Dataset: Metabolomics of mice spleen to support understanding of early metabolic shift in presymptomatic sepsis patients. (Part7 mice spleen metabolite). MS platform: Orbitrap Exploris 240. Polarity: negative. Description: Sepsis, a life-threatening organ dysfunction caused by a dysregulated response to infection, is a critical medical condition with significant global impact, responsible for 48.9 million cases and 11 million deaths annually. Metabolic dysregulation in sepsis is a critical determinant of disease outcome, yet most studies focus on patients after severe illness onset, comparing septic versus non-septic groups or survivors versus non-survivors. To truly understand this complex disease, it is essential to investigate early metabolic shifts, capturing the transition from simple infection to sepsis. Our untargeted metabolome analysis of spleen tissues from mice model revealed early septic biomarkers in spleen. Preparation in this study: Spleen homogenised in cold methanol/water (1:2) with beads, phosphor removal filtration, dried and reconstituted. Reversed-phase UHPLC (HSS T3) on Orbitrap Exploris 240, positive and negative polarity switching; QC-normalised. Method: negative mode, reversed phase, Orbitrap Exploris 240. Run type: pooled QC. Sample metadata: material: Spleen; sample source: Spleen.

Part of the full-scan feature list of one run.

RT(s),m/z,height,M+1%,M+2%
375,248.960,6.6e4,-,-
376,538.300,4.5e5,26,-
376,341.183,2.2e5,15,-
376,805.925,1.6e5,84,-
376,458.299,1.6e5,-,-
376,814.350,1.3e5,-,-
376,429.236,7.1e4,-,-
377,525.268,1.5e5,-,-
377,672.364,1.0e5,-,-
377,323.125,9.9e4,-,-
377,553.300,7.8e4,28,-
377,463.220,7.0e4,-,-
377,158.082,5.6e4,-,-
377,358.198,2.5e5,-,-
377,311.943,2.5e5,-,-
377,164.072,2.2e5,-,-
377,414.186,1.6e5,-,-
377,379.024,1.2e5,-,-
377,378.016,1.2e5,-,-
377,605.295,9.9e4,-,-
377,449.252,9.6e4,-,-
377,332.164,8.1e4,-,-
377,513.341,6.9e4,-,-
377,314.172,6.3e4,-,-
378,344.219,4.0e5,-,-
378,372.214,2.6e5,-,-
378,503.308,1.4e5,-,-
378,336.170,1.3e5,-,-
378,775.820,7.3e4,-,-
379,300.193,4.1e5,16,-
379,428.288,1.2e5,-,-
379,298.177,1.2e5,-,-
379,387.055,1.2e5,-,-
379,357.214,8.6e4,-,-
379,306.146,8.5e4,-,-
379,442.066,8.3e4,-,-
379,267.130,6.2e4,-,-
379,500.309,6.0e4,-,-
379,530.356,5.0e5,33,-
379,297.143,4.9e5,18,-
379,481.301,4.9e5,-,-
379,230.153,4.6e5,-,-
379,319.052,4.5e5,16,33
379,354.021,4.4e5,-,-
379,512.230,4.3e5,-,-
379,328.073,3.1e5,-,-
379,185.166,3.1e5,-,-
379,370.084,3.0e5,19,63
379,355.028,2.5e5,21,59
379,356.018,2.5e5,-,-
379,265.133,2.4e5,-,-
379,556.241,2.4e5,-,-
379,475.011,2.4e5,-,-
379,536.309,2.3e5,-,-
379,345.124,2.0e5,-,-
379,346.198,1.8e5,-,-
379,365.131,1.7e5,-,-
379,274.120,1.6e5,-,-
379,546.212,1.5e5,-,-
379,689.400,1.5e5,-,-
379,314.134,1.3e5,-,-
379,358.084,1.2e5,-,-
379,741.404,1.1e5,-,-
379,480.208,1.0e5,-,-
379,613.164,1.0e5,-,-
379,571.214,1.0e5,-,-
379,556.299,1.0e5,-,-
379,517.237,9.9e4,-,-
379,318.044,9.8e4,-,-
379,359.113,9.6e4,-,-
379,342.123,9.3e4,-,-
379,561.246,8.9e4,-,-
379,352.151,8.4e4,-,-
379,327.085,7.9e4,-,-
379,415.220,7.6e4,-,-
379,255.152,7.1e4,-,-
379,333.077,7.1e4,-,-
379,287.114,7.1e4,-,-
379,427.101,7.0e4,-,-
379,626.223,6.9e4,-,-
379,542.998,6.7e4,-,-
379,203.087,6.3e4,-,-
379,377.027,6.1e4,-,-
379,312.078,5.8e4,-,-
380,523.314,2.4e5,-,-
380,397.068,1.9e5,-,-
380,608.367,1.6e5,35,-
380,465.056,6.5e4,-,-
380,348.055,6.0e4,-,-
381,727.336,3.1e5,71,-
381,314.209,2.6e5,-,-
381,834.402,1.9e5,60,-
381,560.367,1.7e5,-,-
381,859.444,1.6e5,104,-
381,362.054,8.7e4,-,-
381,438.073,7.2e4,-,-
381,476.216,7.2e4,-,-
381,165.019,3.7e5,10,-
381,691.817,2.6e5,70,-
381,121.029,1.4e5,-,-
381,380.183,6.2e4,-,-
382,102.949,3.2e5,-,-
382,625.819,2.2e5,65,-
382,505.192,2.0e5,-,-
382,493.304,1.4e5,-,-
382,427.176,1.4e5,-,-
382,454.195,1.1e5,-,-
383,408.063,3.8e5,18,-
383,260.104,2.4e5,-,-
383,398.034,2.4e5,-,-
383,595.272,2.2e5,-,-
383,517.255,1.9e5,-,-
383,527.287,1.7e5,-,-
383,481.279,1.5e5,-,-
383,259.130,1.1e5,-,-
383,679.823,1.0e5,-,-
383,762.428,1.0e5,-,-
383,388.005,9.8e4,-,-
383,377.133,9.7e4,-,-
383,400.031,8.0e4,-,-
383,472.058,7.4e4,-,-
383,353.036,6.9e4,-,-
383,691.392,6.6e4,-,-
383,390.002,6.3e4,-,-
383,257.913,5.8e4,-,-
383,485.223,5.8e4,-,-
383,364.188,3.2e5,-,-
383,331.141,2.5e5,-,-
383,648.301,2.4e5,81,-
383,755.367,2.3e5,76,-
383,402.178,1.4e5,-,-
383,346.181,1.2e5,-,-
383,528.268,1.1e5,-,-
383,544.275,1.0e5,47,-
383,519.248,8.2e4,36,-
383,401.204,7.9e4,-,-
383,803.367,6.9e4,-,-
383,833.466,5.9e4,-,-
384,293.114,3.9e5,13,-
384,261.088,3.2e5,-,-
384,444.197,2.9e5,14,-
384,344.219,2.6e5,16,-
384,366.180,2.1e5,17,28
384,473.208,9.1e4,-,-
384,376.209,8.1e4,-,-
384,393.199,5.7e4,-,-
385,709.859,3.5e5,80,-
385,419.042,2.7e5,-,-
385,772.845,1.7e5,71,-
385,409.014,1.4e5,-,-
385,437.252,6.3e4,-,-
385,456.294,5.7e4,-,-
385,304.130,3.9e5,17,-
385,406.050,2.7e5,-,-
385,690.347,2.3e5,37,-
385,336.106,1.5e5,-,-
385,375.121,1.5e5,-,-
385,366.011,1.3e5,-,-
385,376.040,9.9e4,-,-
385,540.261,7.4e4,-,-
385,256.955,7.3e4,-,-
385,458.212,5.9e4,-,-
385,403.047,5.5e4,-,-
386,483.208,7.2e4,-,-
387,788.935,4.7e5,78,-
387,715.824,2.7e5,70,-
387,428.045,2.7e5,-,-
387,393.076,1.8e5,-,-
387,778.458,1.5e5,49,-
387,361.138,1.4e5,-,-
387,300.136,1.3e5,-,-
387,651.302,1.3e5,59,-
387,418.016,1.2e5,-,-
387,420.012,7.0e4,-,-
387,430.041,7.0e4,-,-
387,376.073,6.3e4,-,-
387,85.105,6.2e4,-,-
387,438.073,4.2e5,22,-
387,383.047,1.9e5,-,-
387,761.385,1.3e5,-,-
387,584.255,1.2e5,-,-
387,334.177,7.8e4,-,-
388,314.209,4.4e5,15,-
388,330.204,3.4e5,-,-
388,428.202,1.6e5,-,-
388,213.964,1.5e5,-,-
388,419.241,9.1e4,-,-
389,388.094,4.5e5,-,-
389,378.065,2.8e5,-,-
389,436.134,1.3e5,-,-
389,322.141,1.2e5,-,-
389,427.220,1.1e5,-,-
389,848.418,9.7e4,92,-
389,358.118,7.9e4,-,-
389,357.214,7.1e4,-,-
389,550.252,6.9e4,-,-
389,562.300,5.5e4,-,-
389,890.978,1.6e5,99,-
389,368.142,1.5e5,-,-
389,348.158,8.6e4,-,-
